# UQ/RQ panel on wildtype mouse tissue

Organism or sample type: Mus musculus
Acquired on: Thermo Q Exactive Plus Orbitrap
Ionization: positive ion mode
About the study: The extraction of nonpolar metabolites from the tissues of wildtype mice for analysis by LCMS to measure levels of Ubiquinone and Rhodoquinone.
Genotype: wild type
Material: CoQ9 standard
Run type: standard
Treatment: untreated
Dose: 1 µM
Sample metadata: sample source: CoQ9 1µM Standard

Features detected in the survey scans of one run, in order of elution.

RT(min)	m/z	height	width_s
8.28	790.579	1.7e4	1
8.28	746.553	1.6e4	2
8.28	602.522	1.5e4	2
8.28	771.607	2.1e4	2
8.28	973.732	1.9e4	2
8.28	874.804	1.7e4	3
8.28	952.708	3.0e4	18
8.28	673.488	2.9e4	2
8.28	847.631	2.2e4	5
8.28	687.434	2.2e4	2
8.29	842.697	3.5e4	11
8.29	835.578	3.4e4	9
8.29	775.575	3.4e4	21
8.29	703.402	3.1e4	4
8.29	888.775	3.1e4	1
8.29	942.726	3.0e4	1
8.29	967.711	2.9e4	4
8.29	877.743	2.9e4	2
8.29	677.476	2.7e4	9
8.29	825.595	2.5e4	4
8.29	793.578	2.5e4	9
8.29	759.562	2.5e4	5
8.29	737.542	2.4e4	2
8.29	843.719	2.4e4	2
8.29	803.595	2.4e4	7
8.29	969.725	2.3e4	2
8.29	767.545	2.3e4	8
8.29	800.582	2.3e4	6
8.29	952.715	2.2e4	2
8.29	851.603	2.0e4	3
8.29	659.528	1.9e4	3
8.29	642.370	1.9e4	9
8.29	964.726	1.8e4	13
8.29	807.576	1.7e4	1
8.29	805.587	1.5e4	6
8.29	856.654	3.2e4	8
8.29	961.706	2.5e4	1
8.29	965.706	2.2e4	2
8.29	755.571	2.0e4	10
8.29	820.605	1.5e4	10
8.29	846.620	1.5e4	4
8.29	788.597	2.8e4	34
8.29	827.601	2.8e4	2
8.29	955.722	2.3e4	4
8.29	674.498	1.8e4	4
8.29	731.549	1.8e4	8
8.29	660.502	1.8e4	4
8.29	735.524	1.6e4	1
8.29	863.639	3.5e4	4
8.29	839.671	3.5e4	1
8.29	948.680	1.7e4	2
8.29	648.477	1.7e4	2
8.29	817.596	1.7e4	2
8.29	828.619	1.6e4	4
8.29	975.740	1.6e4	5
8.30	949.287	1.9e4	14
8.30	792.591	1.6e4	6
8.30	614.481	1.6e4	6
8.30	752.509	2.5e4	7
8.30	911.263	1.9e4	1
8.31	950.285	1.8e4	16
8.31	766.526	2.1e4	1
8.31	890.658	3.1e4	1
8.31	797.572	2.8e4	2
8.31	829.624	2.1e4	2
8.31	810.551	1.9e4	4
8.31	830.639	1.8e4	1
8.31	816.630	1.5e4	2
8.31	888.777	3.0e4	1
8.31	880.631	2.8e4	2
8.31	783.599	2.4e4	2
8.31	786.579	2.3e4	2
8.31	814.652	2.0e4	1
8.31	687.435	1.8e4	2
8.31	659.514	1.7e4	3
8.32	621.430	3.2e4	1
8.32	942.716	2.4e4	1
8.32	946.720	2.0e4	1
8.32	633.452	1.7e4	8
8.32	660.494	1.6e4	1
8.32	675.490	1.6e4	2
8.32	605.417	2.4e4	4
8.32	878.745	1.6e4	1
8.32	900.775	1.5e4	2
8.32	901.680	1.9e4	1
8.32	769.601	1.9e4	1
8.32	789.591	1.6e4	1
8.33	814.634	2.4e4	2
8.33	673.491	2.3e4	2
8.33	703.417	2.0e4	1
8.33	962.724	1.7e4	5
8.33	900.801	1.9e4	1
8.33	691.503	1.6e4	2
8.33	849.614	1.6e4	1
8.34	845.602	1.8e4	1
8.34	947.702	3.4e4	2
8.34	688.530	2.0e4	35
8.34	731.548	2.0e4	4
8.34	679.478	2.7e4	50
8.34	880.660	2.7e4	2
8.34	829.607	2.0e4	2
8.34	862.755	1.6e4	6
8.34	732.554	1.5e4	1
8.34	743.579	1.5e4	1
8.34	751.523	1.5e4	7
8.35	649.445	2.8e4	4
8.35	815.613	2.4e4	3
8.35	877.744	2.4e4	3
8.35	809.564	2.4e4	3
8.35	902.719	2.3e4	5
8.35	845.611	2.0e4	7
8.35	880.755	1.9e4	2
8.35	776.572	1.6e4	4
8.35	631.570	1.5e4	1
8.35	799.572	3.5e4	1
8.35	827.609	3.0e4	5
8.35	888.751	2.8e4	3
8.35	963.719	2.7e4	6
8.35	961.715	2.5e4	8
8.35	946.727	2.4e4	5
8.35	901.683	2.4e4	1
8.35	864.637	2.2e4	7
8.35	771.619	2.1e4	2
8.35	902.701	2.1e4	2
8.35	861.619	2.1e4	3
8.35	878.734	2.0e4	2
8.35	781.600	2.0e4	8
8.35	761.572	2.0e4	17
8.35	803.597	1.9e4	13
8.35	874.808	1.8e4	2
8.35	660.500	1.7e4	3
8.35	717.552	1.7e4	2
8.35	970.735	1.6e4	2
8.35	729.407	2.0e4	2
8.35	853.614	1.8e4	2
8.35	648.480	1.7e4	2
8.35	781.584	1.9e4	3
8.35	956.730	1.7e4	5
8.35	831.624	1.5e4	4
8.35	733.554	1.5e4	2
8.36	823.596	2.1e4	2
8.36	693.475	1.7e4	2
8.36	837.600	2.9e4	2
8.36	888.786	2.4e4	3
8.36	969.722	2.1e4	4
8.36	774.573	2.1e4	8
8.36	829.622	2.0e4	2
8.36	948.705	2.0e4	1
8.36	755.573	2.0e4	3
8.36	836.599	1.5e4	12
8.36	601.519	3.2e4	19
8.36	950.688	2.9e4	3
8.36	954.730	2.8e4	10
8.36	825.589	2.8e4	4
8.36	673.486	2.7e4	3
8.36	639.415	2.6e4	18
8.36	671.469	2.6e4	6
8.36	619.432	2.6e4	2
8.36	851.592	2.5e4	1
8.36	729.423	2.2e4	6
8.36	631.469	2.2e4	5
8.36	967.697	2.1e4	1
8.36	611.596	2.1e4	13
8.36	766.524	2.0e4	1
8.36	770.610	1.9e4	6
8.36	716.548	1.8e4	2
8.36	758.574	1.7e4	14
8.36	960.719	1.6e4	11
8.36	655.384	1.6e4	8
8.36	746.559	1.5e4	3
8.36	603.445	1.5e4	15
8.36	942.726	2.9e4	4
8.36	658.512	2.5e4	26
8.36	619.440	2.4e4	5
8.36	802.596	2.4e4	6
8.36	859.690	2.3e4	5
8.36	955.714	2.2e4	4
8.36	786.592	2.2e4	5
8.36	904.675	2.1e4	5
8.36	675.502	2.0e4	10
8.36	847.625	2.0e4	6
8.36	962.726	1.7e4	2
8.36	784.598	1.6e4	5
8.37	766.527	2.6e4	8
8.37	814.617	2.0e4	2
8.37	611.355	1.8e4	5
8.37	796.546	1.6e4	3
8.37	745.546	1.5e4	1
8.37	635.444	1.6e4	1
8.37	677.482	2.6e4	6
8.37	901.692	2.5e4	1
8.37	900.689	1.6e4	1
8.38	877.756	2.2e4	1
8.38	767.533	1.6e4	2
8.38	751.525	1.5e4	3
8.38	967.712	2.6e4	1
8.38	631.479	1.6e4	2
8.38	707.476	1.6e4	3
8.38	796.654	1.5e4	1
8.38	699.409	1.5e4	20
